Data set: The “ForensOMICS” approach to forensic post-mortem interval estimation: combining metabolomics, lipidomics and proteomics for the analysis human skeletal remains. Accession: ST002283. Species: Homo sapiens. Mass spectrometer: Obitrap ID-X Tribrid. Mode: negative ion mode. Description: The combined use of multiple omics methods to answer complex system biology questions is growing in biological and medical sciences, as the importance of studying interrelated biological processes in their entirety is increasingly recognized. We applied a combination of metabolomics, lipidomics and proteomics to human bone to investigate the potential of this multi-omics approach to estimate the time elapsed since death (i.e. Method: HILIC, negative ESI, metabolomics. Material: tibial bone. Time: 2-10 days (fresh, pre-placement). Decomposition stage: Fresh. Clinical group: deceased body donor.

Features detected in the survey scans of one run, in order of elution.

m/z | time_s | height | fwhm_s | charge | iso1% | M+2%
818.584 | 187 | 1.1e5 | 21 | - | - | -
805.173 | 187 | 7.7e4 | 6 | 1 | 69 | 47
881.171 | 187 | 7.5e4 | 6 | 1 | 75 | 64
655.420 | 187 | 4.0e4 | 4 | - | - | -
452.373 | 188 | 4.1e4 | 7 | - | - | -
533.364 | 188 | 5.3e4 | 9 | - | - | -
369.299 | 189 | 6.7e4 | 5 | - | - | -
790.553 | 189 | 6.5e4 | 30 | - | - | -
847.590 | 189 | 1.8e5 | 33 | - | - | -
517.373 | 189 | 5.0e4 | 5 | - | - | -
493.334 | 189 | 4.3e4 | 5 | - | - | -
719.508 | 190 | 5.3e4 | 17 | - | - | -
998.718 | 190 | 4.2e4 | 18 | - | - | -
385.294 | 191 | 7.4e4 | 6 | - | - | -
559.344 | 191 | 7.9e4 | 22 | - | - | -
560.382 | 191 | 4.1e4 | 11 | - | - | -
997.713 | 192 | 7.8e4 | 8 | - | - | -
882.630 | 192 | 4.4e4 | 10 | - | - | -
511.362 | 192 | 4.2e4 | 12 | - | - | -
832.600 | 193 | 1.2e5 | 46 | - | - | -
781.580 | 193 | 1.1e5 | 32 | - | - | -
815.565 | 193 | 9.6e4 | 13 | 1 | 52 | -
873.606 | 193 | 1.5e5 | 20 | - | - | -
445.258 | 193 | 1.1e5 | 22 | 1 | 31 | -
789.550 | 193 | 1.1e5 | 24 | - | - | -
543.388 | 193 | 1.0e5 | 7 | 1 | 33 | -
537.320 | 193 | 7.8e4 | 7 | 1 | 32 | -
772.374 | 193 | 6.9e4 | 25 | - | - | -
828.589 | 193 | 4.9e4 | 9 | - | - | -
459.345 | 194 | 4.2e4 | 9 | - | - | -
579.425 | 195 | 4.5e4 | 6 | - | - | -
857.611 | 195 | 1.2e5 | 17 | - | - | -
521.383 | 195 | 1.1e5 | 7 | 1 | 29 | -
442.352 | 195 | 7.1e4 | 6 | - | - | -
521.325 | 195 | 4.9e4 | 7 | - | - | -
523.362 | 196 | 8.8e4 | 7 | - | - | -
745.521 | 196 | 5.0e4 | 27 | - | - | -
773.376 | 196 | 4.2e4 | 22 | - | - | -
465.357 | 196 | 4.8e4 | 13 | - | - | -
507.349 | 197 | 5.7e4 | 6 | - | - | -
677.432 | 197 | 4.9e4 | 5 | 1 | 44 | -
513.334 | 198 | 5.8e4 | 6 | - | - | -
412.121 | 198 | 5.0e4 | 18 | - | - | -
813.603 | 198 | 4.9e4 | 23 | - | - | -
730.328 | 198 | 4.7e4 | 12 | - | - | -
697.409 | 198 | 4.6e4 | 2 | - | - | -
797.605 | 198 | 4.1e4 | 4 | - | - | -
806.584 | 199 | 1.3e5 | 33 | - | - | -
825.479 | 199 | 5.8e4 | 10 | 1 | 65 | -
843.488 | 199 | 4.6e4 | 5 | - | - | -
841.474 | 199 | 4.6e4 | 3 | - | - | -
827.495 | 200 | 2.4e5 | 5 | 1 | 64 | 32
801.480 | 200 | 2.3e5 | 6 | 1 | 60 | -
796.599 | 200 | 1.8e5 | 33 | - | - | -
808.600 | 200 | 1.6e5 | 34 | - | - | -
871.611 | 200 | 8.0e4 | 9 | - | - | -
726.516 | 200 | 5.7e4 | 6 | - | - | -
799.464 | 200 | 5.1e4 | 8 | 1 | 71 | -
593.477 | 200 | 1.0e5 | 15 | 1 | 46 | -
445.083 | 200 | 1.0e5 | 6 | - | - | -
891.617 | 200 | 9.6e4 | 22 | - | - | -
581.138 | 200 | 6.9e4 | 7 | 1 | 39 | -
641.105 | 200 | 4.7e4 | 10 | - | - | -
1043.678 | 200 | 4.4e4 | 7 | - | - | -
565.392 | 200 | 4.4e4 | 3 | - | - | -
861.606 | 201 | 1.9e5 | 16 | 1 | 55 | -
746.504 | 201 | 1.6e5 | 9 | 1 | 44 | 17
720.488 | 201 | 1.5e5 | 7 | 1 | 57 | 31
881.594 | 201 | 1.2e5 | 10 | - | - | -
700.463 | 201 | 1.1e5 | 10 | - | - | -
698.448 | 201 | 9.2e4 | 9 | - | - | -
742.473 | 201 | 9.1e4 | 13 | - | - | -
724.463 | 201 | 8.5e4 | 11 | - | - | -
963.674 | 201 | 8.4e4 | 17 | - | - | -
913.618 | 201 | 7.6e4 | 8 | - | - | -
808.562 | 201 | 7.6e4 | 9 | - | - | -
693.466 | 201 | 6.8e4 | 7 | - | - | -
897.627 | 201 | 6.8e4 | 8 | - | - | -
1026.674 | 201 | 6.3e4 | 13 | - | - | -
1054.705 | 201 | 6.1e4 | 17 | - | - | -
1044.683 | 201 | 5.5e4 | 6 | - | - | -
930.614 | 201 | 5.4e4 | 11 | - | - | -
894.636 | 201 | 5.1e4 | 9 | - | - | -
674.447 | 201 | 5.1e4 | 8 | - | - | -
723.502 | 201 | 5.0e4 | 17 | - | - | -
888.606 | 201 | 4.7e4 | 10 | - | - | -
979.667 | 201 | 4.7e4 | 10 | - | - | -
724.502 | 201 | 4.4e4 | 17 | - | - | -
1070.699 | 201 | 4.4e4 | 5 | - | - | -
887.606 | 201 | 4.3e4 | 10 | - | - | -
422.111 | 201 | 3.9e4 | 15 | - | - | -
380.271 | 201 | 8.0e4 | 8 | - | - | -
468.313 | 201 | 7.6e4 | 6 | - | - | -
1027.683 | 201 | 7.2e4 | 11 | 1 | 88 | -
729.623 | 201 | 5.8e4 | 6 | 1 | 64 | -
896.613 | 201 | 5.0e4 | 12 | - | - | -
451.175 | 201 | 4.7e4 | 5 | - | - | -
384.873 | 201 | 4.6e4 | 12 | - | - | -
903.582 | 201 | 4.5e4 | 4 | - | - | -
481.329 | 202 | 1.9e5 | 6 | 1 | 35 | 37
755.491 | 202 | 1.9e5 | 9 | - | - | -
381.193 | 202 | 1.0e5 | 6 | - | - | -
689.437 | 202 | 5.2e4 | 6 | - | - | -
655.439 | 202 | 3.9e4 | 12 | - | - | -
754.548 | 202 | 3.9e4 | 27 | - | - | -
671.428 | 202 | 3.9e4 | 6 | - | - | -
697.523 | 203 | 2.4e5 | 6 | 1 | 36 | -
719.481 | 203 | 2.0e5 | 8 | - | - | -
699.461 | 203 | 1.6e5 | 7 | - | - | -
452.921 | 203 | 1.5e5 | 20 | - | - | -
772.484 | 203 | 1.4e5 | 9 | - | - | -
707.507 | 203 | 1.2e5 | 17 | - | - | -
1009.676 | 203 | 1.0e5 | 11 | 1 | 92 | -
446.904 | 203 | 1.0e5 | 76 | - | - | -
439.282 | 203 | 9.4e4 | 7 | - | - | -
1036.696 | 203 | 9.2e4 | 13 | - | - | -
592.295 | 203 | 9.1e4 | 5 | 1 | 38 | -
735.502 | 203 | 8.4e4 | 9 | - | - | -
447.346 | 203 | 8.2e4 | 6 | - | - | -
648.369 | 203 | 7.9e4 | 15 | - | - | -
1012.692 | 203 | 7.5e4 | 11 | - | - | -
892.620 | 203 | 7.3e4 | 20 | 1 | 87 | -
987.676 | 203 | 6.7e4 | 11 | - | - | -
697.445 | 203 | 6.6e4 | 8 | - | - | -
692.456 | 203 | 6.3e4 | 9 | - | - | -
730.573 | 203 | 6.3e4 | 6 | - | - | -
752.495 | 203 | 6.2e4 | 12 | - | - | -
908.612 | 203 | 5.9e4 | 10 | - | - | -
740.602 | 203 | 5.7e4 | 6 | 1 | 48 | -
750.479 | 203 | 5.0e4 | 20 | - | - | -
914.622 | 203 | 4.8e4 | 10 | - | - | -
983.657 | 203 | 4.7e4 | 14 | 1 | 87 | 110
461.362 | 203 | 4.7e4 | 6 | - | - | -
881.634 | 203 | 4.5e4 | 10 | - | - | -
871.568 | 203 | 3.9e4 | 15 | - | - | -
419.351 | 203 | 2.4e5 | 6 | 1 | 40 | -
840.626 | 203 | 2.2e5 | 10 | 1 | 17 | -
833.574 | 203 | 1.7e5 | 9 | - | - | -
715.453 | 203 | 8.7e4 | 10 | - | - | -
439.352 | 203 | 8.5e4 | 9 | - | - | -
886.589 | 203 | 6.7e4 | 9 | - | - | -
907.611 | 203 | 6.2e4 | 9 | - | - | -
695.470 | 203 | 6.0e4 | 7 | 1 | 52 | -
728.531 | 203 | 5.3e4 | 10 | - | - | -
769.507 | 203 | 5.1e4 | 45 | - | - | -
411.269 | 203 | 5.0e4 | 8 | - | - | -
854.564 | 203 | 5.0e4 | 18 | - | - | -
927.598 | 203 | 4.9e4 | 10 | - | - | -
964.677 | 203 | 4.9e4 | 35 | - | - | -
898.631 | 203 | 4.6e4 | 9 | - | - | -
770.506 | 203 | 4.5e4 | 8 | - | - | -
448.350 | 203 | 4.3e4 | 5 | - | - | -
397.087 | 203 | 4.3e4 | 5 | - | - | -
797.501 | 203 | 4.0e4 | 19 | - | - | -
508.348 | 204 | 2.3e5 | 10 | - | - | -
384.934 | 204 | 1.5e5 | 20 | - | - | -
763.643 | 204 | 1.2e5 | 5 | 1 | 69 | -
466.301 | 204 | 8.1e4 | 7 | - | - | -
650.366 | 204 | 4.3e4 | 13 | - | - | -
549.195 | 204 | 4.2e4 | 6 | - | - | -
691.452 | 204 | 1.7e5 | 8 | - | - | -
1022.718 | 204 | 9.8e4 | 13 | - | - | -
531.344 | 204 | 9.6e4 | 7 | 1 | 32 | 36
895.612 | 204 | 8.2e4 | 8 | - | - | -
756.492 | 204 | 7.7e4 | 11 | - | - | -
912.606 | 204 | 7.4e4 | 9 | - | - | -
431.192 | 204 | 6.1e4 | 6 | - | - | -
872.572 | 204 | 6.0e4 | 7 | - | - | -
561.299 | 204 | 6.0e4 | 6 | - | - | -
619.387 | 204 | 5.9e4 | 5 | - | - | -
708.512 | 204 | 5.9e4 | 9 | - | - | -
433.294 | 204 | 5.4e4 | 14 | - | - | -
559.302 | 204 | 4.9e4 | 7 | - | - | -
939.634 | 204 | 4.4e4 | 8 | - | - | -
591.355 | 204 | 4.4e4 | 7 | - | - | -
732.438 | 204 | 4.1e4 | 17 | - | - | -
898.589 | 204 | 4.1e4 | 29 | - | - | -
717.469 | 205 | 2.3e5 | 9 | - | - | -
744.488 | 205 | 2.3e5 | 11 | - | - | -
718.473 | 205 | 2.1e5 | 10 | - | - | -
765.549 | 205 | 1.6e5 | 26 | - | - | -
593.365 | 205 | 1.3e5 | 9 | - | - | -
509.383 | 205 | 1.3e5 | 6 | 1 | 32 | -
782.509 | 205 | 1.2e5 | 13 | - | - | -
1038.711 | 205 | 1.1e5 | 16 | - | - | -
517.388 | 205 | 9.0e4 | 7 | 1 | 41 | -
716.457 | 205 | 8.7e4 | 9 | - | - | -
1025.670 | 205 | 8.0e4 | 7 | - | - | -
921.627 | 205 | 7.3e4 | 10 | 1 | 47 | -
1055.716 | 205 | 6.8e4 | 18 | 1 | 79 | -
499.355 | 205 | 6.6e4 | 5 | - | - | -
977.691 | 205 | 6.5e4 | 10 | - | - | -
853.561 | 205 | 6.4e4 | 9 | - | - | -
1030.698 | 205 | 5.6e4 | 6 | - | - | -
633.341 | 205 | 5.5e4 | 177 | - | - | -
438.287 | 205 | 5.0e4 | 7 | - | - | -
771.480 | 205 | 4.9e4 | 11 | - | - | -
684.424 | 205 | 4.8e4 | 11 | - | - | -
780.494 | 205 | 4.6e4 | 9 | - | - | -
736.505 | 205 | 4.6e4 | 11 | - | - | -
649.370 | 205 | 4.6e4 | 12 | - | - | -
659.466 | 205 | 4.5e4 | 23 | - | - | -
815.582 | 205 | 4.4e4 | 3 | - | - | -
1045.692 | 205 | 3.9e4 | 10 | - | - | -
777.550 | 205 | 1.2e5 | 16 | 1 | 65 | -
362.282 | 205 | 1.0e5 | 5 | - | - | -
834.578 | 205 | 9.3e4 | 7 | - | - | -
558.363 | 205 | 6.7e4 | 9 | - | - | -
869.594 | 205 | 6.0e4 | 13 | - | - | -
754.512 | 205 | 5.6e4 | 13 | - | - | -
496.371 | 205 | 5.5e4 | 5 | - | - | -
951.784 | 205 | 5.3e4 | 7 | - | - | -
415.232 | 205 | 4.5e4 | 5 | - | - | -
463.326 | 205 | 4.0e4 | 22 | - | - | -
945.665 | 205 | 3.9e4 | 52 | - | - | -
458.877 | 205 | 3.9e4 | 7 | - | - | -
911.604 | 206 | 5.3e4 | 14 | - | - | -
807.524 | 206 | 4.6e4 | 9 | 1 | 61 | -
781.506 | 207 | 2.4e5 | 13 | - | - | -
564.388 | 207 | 1.8e5 | 6 | 1 | 43 | -
733.523 | 207 | 8.8e4 | 20 | - | - | -
745.491 | 207 | 5.7e4 | 7 | - | - | -
849.490 | 207 | 5.4e4 | 11 | - | - | -
783.516 | 207 | 5.2e4 | 10 | - | - | -
594.368 | 207 | 5.0e4 | 6 | - | - | -
372.310 | 207 | 1.9e5 | 5 | 1 | 31 | -
495.367 | 207 | 1.4e5 | 15 | - | - | -
752.530 | 207 | 1.4e5 | 5 | 1 | 38 | -
846.614 | 207 | 1.4e5 | 18 | - | - | -
681.492 | 207 | 1.3e5 | 9 | 1 | 51 | -
780.568 | 207 | 8.9e4 | 27 | - | - | -
841.473 | 207 | 6.2e4 | 11 | - | - | -
841.600 | 207 | 5.1e4 | 6 | - | - | -
839.459 | 207 | 4.1e4 | 7 | - | - | -
901.597 | 207 | 4.0e4 | 10 | - | - | -
799.464 | 208 | 9.2e4 | 7 | 1 | 54 | -
541.336 | 208 | 6.2e4 | 6 | - | - | -
750.517 | 208 | 6.1e4 | 8 | - | - | -
825.480 | 209 | 1.4e5 | 10 | 1 | 63 | -
803.566 | 209 | 1.2e5 | 15 | 1 | 50 | -
766.553 | 209 | 8.0e4 | 21 | - | - | -
613.430 | 209 | 7.3e4 | 10 | - | - | -
843.593 | 209 | 6.7e4 | 23 | - | - | -
938.622 | 209 | 4.4e4 | 3 | - | - | -
403.262 | 209 | 1.3e5 | 6 | 1 | 33 | -
805.581 | 210 | 2.2e5 | 37 | - | - | -
831.596 | 210 | 1.9e5 | 44 | - | - | -
737.518 | 210 | 1.4e5 | 20 | 1 | 46 | -
387.096 | 210 | 6.5e4 | 7 | - | - | -
779.493 | 210 | 6.2e4 | 14 | - | - | -
834.616 | 211 | 2.4e5 | 31 | - | - | -
779.565 | 211 | 1.6e5 | 34 | - | - | -
719.147 | 211 | 1.2e5 | 5 | 1 | 54 | 70
746.166 | 211 | 1.1e5 | 5 | 1 | 75 | 44
887.608 | 211 | 4.9e4 | 7 | - | - | -
721.524 | 212 | 1.8e5 | 26 | - | - | -
829.601 | 212 | 1.7e5 | 7 | 1 | 54 | -
825.607 | 212 | 1.5e5 | 15 | 1 | 49 | -
834.546 | 212 | 6.1e4 | 12 | 1 | 77 | -
597.435 | 212 | 5.1e4 | 14 | - | - | -
763.534 | 213 | 1.2e5 | 15 | 1 | 57 | -
541.373 | 213 | 1.5e5 | 6 | - | - | -
615.424 | 213 | 7.7e4 | 6 | 1 | 58 | 27
639.446 | 214 | 1.1e5 | 13 | - | - | -
531.344 | 214 | 7.6e4 | 5 | - | - | -
571.435 | 214 | 7.1e4 | 5 | - | - | -
444.222 | 214 | 6.0e4 | 5 | - | - | -
655.352 | 214 | 5.3e4 | 7 | - | - | -
722.527 | 215 | 9.0e4 | 11 | - | - | -
466.243 | 215 | 6.6e4 | 5 | - | - | -
872.614 | 215 | 6.3e4 | 10 | - | - | -
818.550 | 215 | 4.0e4 | 10 | - | - | -
855.617 | 215 | 2.1e5 | 7 | 1 | 50 | -
495.220 | 215 | 1.0e5 | 5 | - | - | -
589.430 | 215 | 8.7e4 | 8 | 1 | 40 | -
451.341 | 215 | 4.8e4 | 5 | - | - | -
865.637 | 216 | 1.5e5 | 35 | - | - | -
641.461 | 216 | 1.1e5 | 12 | - | - | -
869.631 | 216 | 6.3e4 | 21 | 1 | 62 | -
701.519 | 216 | 5.2e4 | 17 | 1 | 63 | -
895.648 | 217 | 5.2e4 | 21 | 1 | 76 | -
861.568 | 217 | 6.6e4 | 13 | - | - | -
658.452 | 217 | 5.5e4 | 15 | - | - | -
596.487 | 217 | 5.2e4 | 8 | - | - | -
606.420 | 217 | 4.5e4 | 6 | - | - | -
913.582 | 218 | 1.2e5 | 6 | 1 | 69 | -
854.641 | 219 | 9.9e4 | 19 | - | - | -
642.465 | 219 | 4.6e4 | 15 | - | - | -
1033.676 | 219 | 4.1e4 | 49 | - | - | -
910.589 | 219 | 3.9e4 | 11 | - | - | -
719.508 | 220 | 5.5e4 | 26 | - | - | -
640.449 | 220 | 4.5e4 | 16 | - | - | -
615.446 | 220 | 1.2e5 | 10 | 1 | 42 | -
979.592 | 220 | 5.9e4 | 5 | - | - | -
632.436 | 220 | 5.5e4 | 13 | - | - | -
605.417 | 220 | 4.0e4 | 9 | - | - | -
656.436 | 221 | 4.3e4 | 17 | - | - | -
863.622 | 221 | 1.9e5 | 34 | 1 | 58 | -
951.572 | 221 | 1.1e5 | 6 | 1 | 69 | 59
915.595 | 221 | 9.8e4 | 7 | 1 | 72 | 39
947.680 | 221 | 8.4e4 | 32 | - | - | -
774.558 | 221 | 6.7e4 | 23 | - | - | -
879.192 | 221 | 5.8e4 | 7 | 1 | 75 | 74
523.362 | 221 | 4.6e4 | 8 | - | - | -
741.548 | 221 | 4.2e4 | 15 | - | - | -
816.538 | 221 | 3.9e4 | 9 | 1 | 64 | -
853.637 | 222 | 1.8e5 | 20 | - | - | -
978.591 | 222 | 6.3e4 | 6 | - | - | -
887.587 | 223 | 5.8e4 | 18 | - | - | -
955.190 | 224 | 5.8e4 | 6 | 1 | 93 | 72
745.524 | 224 | 5.6e4 | 25 | - | - | -
684.468 | 224 | 1.5e5 | 16 | - | - | -
878.641 | 224 | 8.0e4 | 47 | - | - | -
1032.717 | 224 | 5.3e4 | 19 | - | - | -
879.653 | 225 | 2.0e5 | 20 | 1 | 64 | 17
733.488 | 225 | 8.1e4 | 13 | 1 | 43 | -
781.453 | 225 | 6.5e4 | 14 | 1 | 55 | -
623.451 | 225 | 4.6e4 | 20 | - | - | -
577.445 | 225 | 4.2e4 | 6 | - | - | -
802.589 | 225 | 9.0e4 | 21 | - | - | -
657.448 | 225 | 8.4e4 | 14 | - | - | -
992.708 | 225 | 6.3e4 | 14 | - | - | -
1057.732 | 225 | 5.0e4 | 20 | 1 | 92 | -
482.383 | 225 | 4.1e4 | 7 | - | - | -
1009.751 | 225 | 4.1e4 | 7 | 1 | 65 | -
727.534 | 226 | 9.8e4 | 18 | 1 | 58 | -
866.641 | 226 | 8.3e4 | 38 | - | - | -
665.461 | 227 | 1.4e5 | 22 | 1 | 44 | -
779.438 | 227 | 5.4e4 | 12 | 1 | 61 | -
539.357 | 227 | 4.0e4 | 12 | - | - | -
801.586 | 228 | 1.6e5 | 23 | - | - | -
682.452 | 228 | 1.1e5 | 23 | - | - | -
655.433 | 228 | 5.2e4 | 14 | - | - | -
608.427 | 228 | 4.0e4 | 8 | - | - | -
1015.720 | 229 | 1.5e5 | 15 | 1 | 76 | 44
1031.713 | 229 | 7.1e4 | 22 | - | - | -
1052.690 | 229 | 4.3e4 | 12 | - | - | -
1002.688 | 229 | 4.0e4 | 38 | - | - | -
451.341 | 229 | 2.1e5 | 5 | 1 | 32 | -
1041.739 | 229 | 1.1e5 | 14 | 1 | 85 | 47
455.248 | 229 | 7.2e4 | 174 | - | - | -
807.469 | 229 | 6.0e4 | 17 | 1 | 57 | -
799.569 | 229 | 5.0e4 | 10 | - | - | -
819.555 | 229 | 4.5e4 | 6 | - | - | -
919.608 | 229 | 4.4e4 | 31 | - | - | -
894.636 | 229 | 4.3e4 | 32 | - | - | -
989.693 | 230 | 1.1e5 | 15 | 1 | 63 | -
818.550 | 230 | 4.1e4 | 11 | - | - | -
737.555 | 230 | 1.3e5 | 20 | 1 | 58 | -
611.451 | 231 | 3.9e4 | 6 | - | - | -
491.248 | 232 | 4.3e4 | 41 | - | - | -
823.626 | 233 | 2.4e5 | 9 | 1 | 45 | -
691.477 | 233 | 1.5e5 | 18 | 1 | 43 | -
1013.706 | 233 | 1.4e5 | 20 | - | - | -
841.601 | 233 | 1.2e5 | 18 | - | - | -
773.555 | 233 | 1.2e5 | 24 | - | - | -
998.717 | 233 | 9.2e4 | 21 | - | - | -
709.524 | 233 | 8.4e4 | 12 | 1 | 60 | -
991.704 | 233 | 8.4e4 | 19 | - | - | -
973.695 | 233 | 8.0e4 | 26 | 1 | 59 | -
965.688 | 233 | 6.9e4 | 16 | - | - | -
752.495 | 233 | 5.2e4 | 19 | - | - | -
753.549 | 233 | 1.5e5 | 12 | 1 | 54 | -
1039.724 | 233 | 1.3e5 | 23 | 1 | 66 | -
708.468 | 233 | 1.1e5 | 17 | - | - | -
1029.701 | 233 | 9.3e4 | 24 | 1 | 73 | -
659.464 | 233 | 7.2e4 | 10 | - | - | -
805.454 | 233 | 6.8e4 | 18 | - | - | -
783.470 | 233 | 6.2e4 | 12 | 1 | 68 | -
806.457 | 233 | 5.6e4 | 8 | - | - | -
900.605 | 233 | 4.9e4 | 19 | 1 | 59 | -
740.536 | 233 | 4.9e4 | 54 | - | - | -
681.449 | 233 | 4.6e4 | 18 | - | - | -
1026.674 | 233 | 4.2e4 | 51 | - | - | -
877.637 | 234 | 1.4e5 | 35 | - | - | -
837.639 | 234 | 4.8e4 | 9 | - | - | -
469.259 | 234 | 1.3e5 | 6 | - | - | -
1014.710 | 234 | 1.1e5 | 18 | - | - | -
471.256 | 234 | 9.2e4 | 5 | - | - | -
867.617 | 235 | 1.5e5 | 44 | 1 | 60 | -
452.269 | 235 | 1.0e5 | 6 | 1 | 31 | 61
566.246 | 235 | 8.8e4 | 5 | 1 | 34 | 67
442.240 | 235 | 6.9e4 | 5 | - | - | -
444.237 | 235 | 6.4e4 | 5 | - | - | -
573.414 | 235 | 5.1e4 | 7 | 1 | 49 | -
1045.697 | 235 | 4.0e4 | 19 | - | - | -
836.631 | 236 | 2.3e5 | 21 | - | - | -
849.642 | 236 | 1.9e5 | 9 | 1 | 58 | -
857.597 | 236 | 1.5e5 | 23 | - | - | -
1024.734 | 236 | 9.7e4 | 27 | - | - | -
571.435 | 236 | 7.6e4 | 7 | 1 | 49 | -
842.605 | 236 | 7.0e4 | 18 | - | - | -
948.684 | 236 | 4.7e4 | 28 | - | - | -
383.351 | 236 | 4.7e4 | 17 | - | - | -
966.693 | 236 | 3.9e4 | 28 | - | - | -
884.612 | 236 | 8.7e4 | 26 | - | - | -
867.577 | 236 | 4.3e4 | 12 | - | - | -
899.604 | 237 | 4.2e4 | 28 | - | - | -
883.611 | 238 | 1.3e5 | 30 | - | - | -
810.488 | 239 | 5.1e4 | 7 | - | - | -
